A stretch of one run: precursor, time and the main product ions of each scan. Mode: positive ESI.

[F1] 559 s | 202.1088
m/z:68.0501, intensity:2.6; m/z:79.0298, intensity:4.7; m/z:93.0453, intensity:5.7; m/z:95.0608, intensity:2.6; m/z:102.0917, intensity:2.5; m/z:119.0607, intensity:3.4; m/z:120.0559, intensity:16.2; m/z:121.0645, intensity:3.4; m/z:134.0718, intensity:5.0; m/z:145.1011, intensity:2.0; m/z:161.0823, intensity:100.0; m/z:162.0882, intensity:6.0; m/z:175.0983, intensity:4.2; m/z:179.0927, intensity:4.4; m/z:202.1091, intensity:16.7

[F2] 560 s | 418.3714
m/z:57.0706, intensity:3.6; m/z:69.0705, intensity:3.1; m/z:71.0861, intensity:2.5; m/z:83.0861, intensity:2.4; m/z:122.0729, intensity:2.2; m/z:150.0676, intensity:23.8; m/z:151.0753, intensity:100.0; m/z:152.0788, intensity:53.1; m/z:153.0816, intensity:7.7; m/z:164.0829, intensity:2.9; m/z:177.0911, intensity:4.0; m/z:178.0945, intensity:4.8; m/z:191.1067, intensity:16.2; m/z:192.1100, intensity:15.7; m/z:193.1125, intensity:3.3; m/z:206.1258, intensity:2.6; m/z:418.3715, intensity:3.0

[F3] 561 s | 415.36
m/z:57.0706, intensity:5.9; m/z:69.0705, intensity:3.3; m/z:71.0861, intensity:4.3; m/z:83.0859, intensity:2.1; m/z:85.1017, intensity:2.4; m/z:95.0859, intensity:2.3; m/z:135.0806, intensity:2.8; m/z:149.0962, intensity:2.8; m/z:150.0675, intensity:10.8; m/z:151.0753, intensity:100.0; m/z:152.0807, intensity:5.4; m/z:163.0755, intensity:2.7; m/z:165.0913, intensity:2.7; m/z:177.0909, intensity:23.6; m/z:191.1066, intensity:24.3; m/z:205.1222, intensity:8.7

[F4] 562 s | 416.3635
m/z:57.0706, intensity:3.9; m/z:71.0861, intensity:2.9; m/z:83.0860, intensity:2.0; m/z:135.0805, intensity:2.1; m/z:150.0676, intensity:22.1; m/z:151.0754, intensity:100.0; m/z:152.0795, intensity:9.4; m/z:163.0756, intensity:2.3; m/z:164.0831, intensity:2.6; m/z:177.0910, intensity:12.5; m/z:178.0946, intensity:2.2; m/z:191.1068, intensity:24.8; m/z:192.1098, intensity:2.7; m/z:205.1225, intensity:4.6; m/z:416.3651, intensity:5.8

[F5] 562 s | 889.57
m/z:485.2331, intensity:17.0; m/z:486.2393, intensity:23.9; m/z:503.2438, intensity:20.9; m/z:504.2479, intensity:34.0; m/z:515.2437, intensity:19.9; m/z:516.2474, intensity:33.7; m/z:531.2393, intensity:55.7; m/z:532.2424, intensity:100.0; m/z:533.2454, intensity:30.0; m/z:549.2481, intensity:19.6; m/z:550.2527, intensity:25.5; m/z:551.2567, intensity:10.2; m/z:559.2342, intensity:25.7; m/z:560.2372, intensity:50.0; m/z:561.2404, intensity:17.1; m/z:591.2596, intensity:14.4; m/z:592.2630, intensity:30.5; m/z:610.2727, intensity:11.8

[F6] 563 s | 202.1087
m/z:64.0702, intensity:4.4; m/z:68.0501, intensity:2.5; m/z:79.0296, intensity:5.9; m/z:93.0451, intensity:5.6; m/z:95.0608, intensity:2.8; m/z:102.0916, intensity:2.0; m/z:119.0606, intensity:2.8; m/z:120.0558, intensity:18.2; m/z:121.0640, intensity:4.6; m/z:134.0713, intensity:5.9; m/z:145.1011, intensity:2.7; m/z:161.0822, intensity:100.0; m/z:162.0890, intensity:5.8; m/z:175.0977, intensity:3.6; m/z:179.0926, intensity:6.0; m/z:202.1090, intensity:19.4

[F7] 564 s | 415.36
m/z:57.0706, intensity:6.0; m/z:69.0704, intensity:3.4; m/z:71.0861, intensity:5.0; m/z:81.0705, intensity:2.8; m/z:85.1016, intensity:2.4; m/z:95.0859, intensity:3.0; m/z:135.0806, intensity:3.3; m/z:149.0961, intensity:3.3; m/z:150.0676, intensity:14.9; m/z:151.0754, intensity:100.0; m/z:152.0822, intensity:5.1; m/z:163.0753, intensity:2.8; m/z:165.0910, intensity:2.7; m/z:177.0910, intensity:19.5; m/z:191.1067, intensity:23.5; m/z:205.1223, intensity:8.3

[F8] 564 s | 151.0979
m/z:67.0297, intensity:9.4; m/z:68.0331, intensity:5.0; m/z:68.0501, intensity:10.5; m/z:69.0454, intensity:11.8; m/z:82.0657, intensity:5.6; m/z:83.0609, intensity:9.5; m/z:84.0561, intensity:7.5; m/z:95.0607, intensity:4.0; m/z:97.0765, intensity:5.8; m/z:109.0766, intensity:16.6; m/z:110.0717, intensity:51.9; m/z:110.0836, intensity:6.8; m/z:111.0795, intensity:74.1; m/z:122.0716, intensity:4.8; m/z:124.0871, intensity:17.2; m/z:134.0714, intensity:10.8; m/z:135.0918, intensity:5.6; m/z:151.0977, intensity:100.0

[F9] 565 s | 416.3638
m/z:57.0706, intensity:4.7; m/z:69.0705, intensity:2.3; m/z:71.0861, intensity:2.7; m/z:81.0703, intensity:2.1; m/z:83.0859, intensity:2.3; m/z:95.0860, intensity:2.1; m/z:135.0802, intensity:2.2; m/z:150.0675, intensity:23.5; m/z:151.0753, intensity:100.0; m/z:152.0798, intensity:9.6; m/z:163.0748, intensity:2.4; m/z:164.0832, intensity:3.1; m/z:177.0909, intensity:12.7; m/z:178.0943, intensity:2.6; m/z:191.1066, intensity:27.4; m/z:192.1103, intensity:2.6; m/z:205.1221, intensity:4.8; m/z:416.3647, intensity:7.2

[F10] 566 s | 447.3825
m/z:57.0706, intensity:12.3; m/z:69.0705, intensity:9.4; m/z:71.0860, intensity:10.9; m/z:81.0705, intensity:5.6; m/z:83.0859, intensity:6.5; m/z:85.1015, intensity:6.4; m/z:89.0601, intensity:6.9; m/z:95.0859, intensity:6.3; m/z:97.1015, intensity:6.3; m/z:107.0861, intensity:7.7; m/z:135.0805, intensity:48.0; m/z:139.0754, intensity:6.5; m/z:163.0752, intensity:34.4; m/z:165.0909, intensity:100.0; m/z:166.0947, intensity:7.9; m/z:181.0853, intensity:8.3; m/z:191.1067, intensity:5.4; m/z:205.1223, intensity:5.1

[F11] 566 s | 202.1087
m/z:68.0501, intensity:3.0; m/z:79.0296, intensity:4.9; m/z:93.0451, intensity:5.6; m/z:95.0607, intensity:3.1; m/z:119.0604, intensity:3.1; m/z:120.0558, intensity:17.2; m/z:121.0641, intensity:4.7; m/z:134.0713, intensity:4.9; m/z:145.1012, intensity:2.5; m/z:161.0821, intensity:100.0; m/z:162.0883, intensity:5.5; m/z:175.0976, intensity:3.7; m/z:179.0925, intensity:5.0; m/z:202.1086, intensity:17.2

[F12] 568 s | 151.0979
m/z:67.0297, intensity:8.4; m/z:68.0501, intensity:11.2; m/z:69.0453, intensity:10.1; m/z:82.0656, intensity:6.2; m/z:83.0609, intensity:8.8; m/z:84.0562, intensity:7.0; m/z:95.0608, intensity:4.3; m/z:97.0765, intensity:5.2; m/z:109.0764, intensity:16.8; m/z:110.0716, intensity:48.5; m/z:110.0835, intensity:6.1; m/z:111.0795, intensity:71.6; m/z:122.0714, intensity:4.7; m/z:123.0919, intensity:4.0; m/z:124.0871, intensity:18.4; m/z:134.0713, intensity:11.6; m/z:135.0917, intensity:5.9; m/z:151.0977, intensity:100.0

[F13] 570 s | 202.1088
m/z:64.0694, intensity:3.7; m/z:68.0501, intensity:2.5; m/z:79.0296, intensity:5.8; m/z:93.0451, intensity:5.4; m/z:95.0607, intensity:2.5; m/z:102.0917, intensity:2.2; m/z:119.0607, intensity:2.7; m/z:120.0559, intensity:16.8; m/z:121.0640, intensity:4.8; m/z:134.0714, intensity:5.1; m/z:145.1012, intensity:2.3; m/z:161.0822, intensity:100.0; m/z:162.0877, intensity:5.3; m/z:175.0979, intensity:4.2; m/z:179.0927, intensity:4.9; m/z:202.1088, intensity:16.7

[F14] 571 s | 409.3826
m/z:67.0548, intensity:9.2; m/z:69.0704, intensity:15.9; m/z:81.0704, intensity:63.0; m/z:83.0860, intensity:10.8; m/z:95.0859, intensity:100.0; m/z:107.0858, intensity:19.8; m/z:109.1014, intensity:40.1; m/z:119.0857, intensity:9.0; m/z:121.1013, intensity:24.0; m/z:123.1169, intensity:30.6; m/z:133.1012, intensity:10.7; m/z:135.1167, intensity:25.3; m/z:137.1324, intensity:82.1; m/z:147.1167, intensity:13.0; m/z:149.1324, intensity:18.9; m/z:161.1324, intensity:11.3; m/z:163.1481, intensity:11.1; m/z:175.1482, intensity:10.0

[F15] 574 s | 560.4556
m/z:63.9612, intensity:45.0; m/z:63.9650, intensity:48.6; m/z:85.0766, intensity:100.0; m/z:164.0831, intensity:5.2; m/z:165.0912, intensity:28.7; m/z:430.3830, intensity:12.5

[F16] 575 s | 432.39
m/z:57.0706, intensity:12.6; m/z:69.0705, intensity:6.0; m/z:71.0862, intensity:9.2; m/z:83.0861, intensity:4.1; m/z:85.1017, intensity:5.1; m/z:149.0962, intensity:3.9; m/z:150.0996, intensity:3.9; m/z:163.1120, intensity:4.2; m/z:164.0834, intensity:21.6; m/z:164.1149, intensity:5.0; m/z:165.0910, intensity:100.0; m/z:166.0945, intensity:58.3; m/z:167.0967, intensity:14.5; m/z:177.0912, intensity:3.7; m/z:178.0945, intensity:5.2; m/z:192.1100, intensity:4.0; m/z:205.1226, intensity:6.4; m/z:206.1258, intensity:7.3

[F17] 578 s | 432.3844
m/z:57.0706, intensity:10.4; m/z:69.0704, intensity:4.4; m/z:71.0861, intensity:8.9; m/z:83.0860, intensity:3.8; m/z:85.1016, intensity:4.6; m/z:149.0960, intensity:3.3; m/z:163.1118, intensity:3.5; m/z:164.0832, intensity:31.2; m/z:164.1143, intensity:4.1; m/z:165.0908, intensity:100.0; m/z:166.0943, intensity:62.2; m/z:167.0703, intensity:4.9; m/z:167.0964, intensity:13.8; m/z:177.0911, intensity:3.7; m/z:178.0944, intensity:5.0; m/z:192.1100, intensity:3.6; m/z:205.1223, intensity:7.0; m/z:206.1253, intensity:8.8

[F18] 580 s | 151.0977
m/z:56.0502, intensity:3.2; m/z:67.0297, intensity:10.2; m/z:68.0330, intensity:5.3; m/z:68.0501, intensity:10.5; m/z:69.0454, intensity:11.2; m/z:82.0656, intensity:5.1; m/z:83.0609, intensity:9.7; m/z:84.0562, intensity:7.5; m/z:95.0607, intensity:3.6; m/z:97.0763, intensity:4.8; m/z:109.0764, intensity:17.4; m/z:110.0716, intensity:50.3; m/z:111.0794, intensity:76.4; m/z:122.0713, intensity:4.7; m/z:124.0870, intensity:17.1; m/z:134.0712, intensity:11.9; m/z:135.0917, intensity:5.3; m/z:151.0977, intensity:100.0

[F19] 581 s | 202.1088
m/z:68.0502, intensity:2.3; m/z:79.0296, intensity:5.9; m/z:93.0451, intensity:6.3; m/z:95.0610, intensity:2.2; m/z:102.0917, intensity:3.0; m/z:114.9562, intensity:2.0; m/z:119.0605, intensity:2.5; m/z:120.0558, intensity:15.5; m/z:121.0641, intensity:4.7; m/z:134.0715, intensity:4.7; m/z:159.1168, intensity:2.4; m/z:161.0822, intensity:100.0; m/z:162.0883, intensity:5.0; m/z:175.0975, intensity:3.4; m/z:179.0928, intensity:4.6; m/z:202.1087, intensity:17.2

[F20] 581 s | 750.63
m/z:65.8816, intensity:0.5; m/z:74.0971, intensity:0.5; m/z:81.0704, intensity:0.7; m/z:93.0705, intensity:0.7; m/z:95.0859, intensity:0.8; m/z:105.0704, intensity:0.6; m/z:107.0861, intensity:1.5; m/z:109.1016, intensity:0.7; m/z:119.0863, intensity:0.8; m/z:121.1015, intensity:0.7; m/z:133.1015, intensity:0.7; m/z:147.1174, intensity:0.7; m/z:465.3561, intensity:0.8; m/z:466.3612, intensity:0.6; m/z:750.6345, intensity:100.0

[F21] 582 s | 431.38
m/z:57.0706, intensity:9.3; m/z:71.0861, intensity:6.7; m/z:85.1017, intensity:3.7; m/z:95.0859, intensity:2.9; m/z:149.0961, intensity:3.7; m/z:163.1117, intensity:4.5; m/z:164.0832, intensity:34.5; m/z:164.1140, intensity:3.5; m/z:165.0909, intensity:100.0; m/z:166.0943, intensity:30.2; m/z:167.0704, intensity:4.6; m/z:177.0909, intensity:5.4; m/z:178.0946, intensity:3.1; m/z:191.1066, intensity:4.2; m/z:192.1098, intensity:3.0; m/z:205.1223, intensity:9.7; m/z:206.1255, intensity:5.5; m/z:431.3833, intensity:4.2

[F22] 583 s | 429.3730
m/z:57.0706, intensity:17.5; m/z:64.0727, intensity:4.4; m/z:69.0705, intensity:4.7; m/z:71.0861, intensity:14.2; m/z:81.0704, intensity:4.6; m/z:85.1017, intensity:6.8; m/z:95.0859, intensity:5.8; m/z:109.1014, intensity:3.7; m/z:149.0960, intensity:10.3; m/z:163.1117, intensity:15.9; m/z:164.0831, intensity:10.3; m/z:165.0910, intensity:100.0; m/z:166.0943, intensity:5.4; m/z:175.1117, intensity:6.1; m/z:177.0910, intensity:13.6; m/z:191.1066, intensity:12.2; m/z:205.1223, intensity:13.0; m/z:219.1380, intensity:4.2

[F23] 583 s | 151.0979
m/z:64.0405, intensity:4.1; m/z:67.0297, intensity:10.5; m/z:68.0330, intensity:4.9; m/z:68.0501, intensity:11.4; m/z:69.0453, intensity:11.4; m/z:82.0656, intensity:4.8; m/z:83.0609, intensity:7.6; m/z:84.0561, intensity:7.3; m/z:95.0607, intensity:4.8; m/z:97.0764, intensity:5.1; m/z:109.0765, intensity:14.8; m/z:110.0716, intensity:48.5; m/z:111.0794, intensity:76.6; m/z:122.0714, intensity:4.0; m/z:124.0870, intensity:15.7; m/z:134.0713, intensity:11.0; m/z:135.0918, intensity:5.0; m/z:151.0977, intensity:100.0

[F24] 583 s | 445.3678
m/z:55.0549, intensity:22.0; m/z:57.0706, intensity:50.8; m/z:64.0435, intensity:24.8; m/z:69.0705, intensity:70.7; m/z:71.0861, intensity:40.1; m/z:81.0704, intensity:46.2; m/z:83.0860, intensity:56.4; m/z:85.1016, intensity:22.0; m/z:93.0703, intensity:20.3; m/z:95.0859, intensity:46.9; m/z:97.1015, intensity:42.5; m/z:107.0859, intensity:28.1; m/z:109.1014, intensity:26.1; m/z:111.1171, intensity:20.7; m/z:139.0753, intensity:100.0; m/z:149.1322, intensity:21.6; m/z:165.0545, intensity:24.0; m/z:165.0910, intensity:27.2

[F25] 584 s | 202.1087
m/z:68.0500, intensity:2.4; m/z:79.0296, intensity:4.7; m/z:93.0451, intensity:4.8; m/z:102.0919, intensity:3.1; m/z:114.9562, intensity:2.3; m/z:119.0605, intensity:3.5; m/z:120.0558, intensity:16.7; m/z:121.0638, intensity:4.9; m/z:134.0715, intensity:4.4; m/z:145.1018, intensity:2.2; m/z:161.0822, intensity:100.0; m/z:162.0885, intensity:5.5; m/z:175.0979, intensity:4.1; m/z:179.0926, intensity:5.0; m/z:188.0825, intensity:2.2; m/z:202.1090, intensity:16.0

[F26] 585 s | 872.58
m/z:81.0705, intensity:3.8; m/z:459.2174, intensity:12.3; m/z:460.2219, intensity:11.2; m/z:461.2305, intensity:6.9; m/z:492.2530, intensity:4.2; m/z:505.2166, intensity:2.3; m/z:519.2382, intensity:5.9; m/z:520.2462, intensity:3.4; m/z:532.2466, intensity:3.0; m/z:533.2549, intensity:95.8; m/z:534.2577, intensity:55.6; m/z:535.2615, intensity:6.6; m/z:561.2473, intensity:2.3; m/z:577.2447, intensity:2.3; m/z:592.2678, intensity:27.6; m/z:593.2751, intensity:100.0; m/z:594.2789, intensity:56.6; m/z:595.2831, intensity:6.6

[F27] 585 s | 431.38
m/z:57.0706, intensity:15.6; m/z:69.0705, intensity:4.8; m/z:71.0862, intensity:11.6; m/z:81.0704, intensity:4.3; m/z:85.1017, intensity:6.2; m/z:95.0859, intensity:4.6; m/z:149.0959, intensity:3.9; m/z:151.0754, intensity:8.9; m/z:164.0833, intensity:35.8; m/z:165.0910, intensity:100.0; m/z:166.0944, intensity:29.3; m/z:167.0703, intensity:21.6; m/z:177.0910, intensity:6.1; m/z:191.1065, intensity:4.3; m/z:203.1066, intensity:6.6; m/z:205.1225, intensity:10.3; m/z:206.1257, intensity:4.8; m/z:431.3839, intensity:3.9

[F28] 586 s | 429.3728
m/z:57.0706, intensity:15.3; m/z:69.0704, intensity:3.4; m/z:71.0861, intensity:12.1; m/z:81.0702, intensity:4.6; m/z:83.0861, intensity:2.8; m/z:85.1016, intensity:6.5; m/z:95.0859, intensity:5.4; m/z:109.1014, intensity:3.4; m/z:149.0961, intensity:8.2; m/z:163.1117, intensity:12.9; m/z:164.0831, intensity:14.2; m/z:165.0910, intensity:100.0; m/z:166.0942, intensity:7.1; m/z:175.1118, intensity:4.2; m/z:177.0910, intensity:11.9; m/z:191.1067, intensity:9.8; m/z:205.1221, intensity:14.0; m/z:219.1378, intensity:4.6

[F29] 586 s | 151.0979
m/z:56.0502, intensity:3.6; m/z:67.0297, intensity:12.9; m/z:68.0331, intensity:6.9; m/z:68.0501, intensity:10.4; m/z:69.0453, intensity:11.9; m/z:82.0655, intensity:4.8; m/z:83.0609, intensity:10.1; m/z:84.0561, intensity:6.6; m/z:95.0608, intensity:4.6; m/z:97.0764, intensity:4.9; m/z:109.0764, intensity:16.0; m/z:110.0716, intensity:52.6; m/z:111.0794, intensity:70.5; m/z:122.0716, intensity:4.4; m/z:124.0871, intensity:15.7; m/z:134.0713, intensity:12.0; m/z:135.0918, intensity:5.3; m/z:151.0977, intensity:100.0

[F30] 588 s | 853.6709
m/z:81.0707, intensity:6.3; m/z:95.0862, intensity:2.8; m/z:105.0708, intensity:1.4; m/z:108.0551, intensity:1.5; m/z:109.1020, intensity:1.8; m/z:147.1174, intensity:1.4; m/z:160.0865, intensity:1.5; m/z:191.1070, intensity:1.3; m/z:199.1693, intensity:25.8; m/z:200.1737, intensity:4.5; m/z:230.1007, intensity:2.2; m/z:245.1528, intensity:7.7; m/z:311.2943, intensity:18.5; m/z:312.3005, intensity:5.4; m/z:313.2153, intensity:2.3; m/z:683.5340, intensity:1.8; m/z:821.6432, intensity:5.2; m/z:853.6763, intensity:100.0

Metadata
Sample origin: Euphorbiaceae
Mass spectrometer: Q-Exactive Plus
Preparation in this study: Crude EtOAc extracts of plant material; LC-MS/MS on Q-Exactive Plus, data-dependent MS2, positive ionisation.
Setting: New Caledonia
Method: Q-Exactive Plus, ddMS2, positive mode
Extract: ethyl acetate
Material: plant crude extract
Study: New Caledonian Euphorbiaceae part2
Accession: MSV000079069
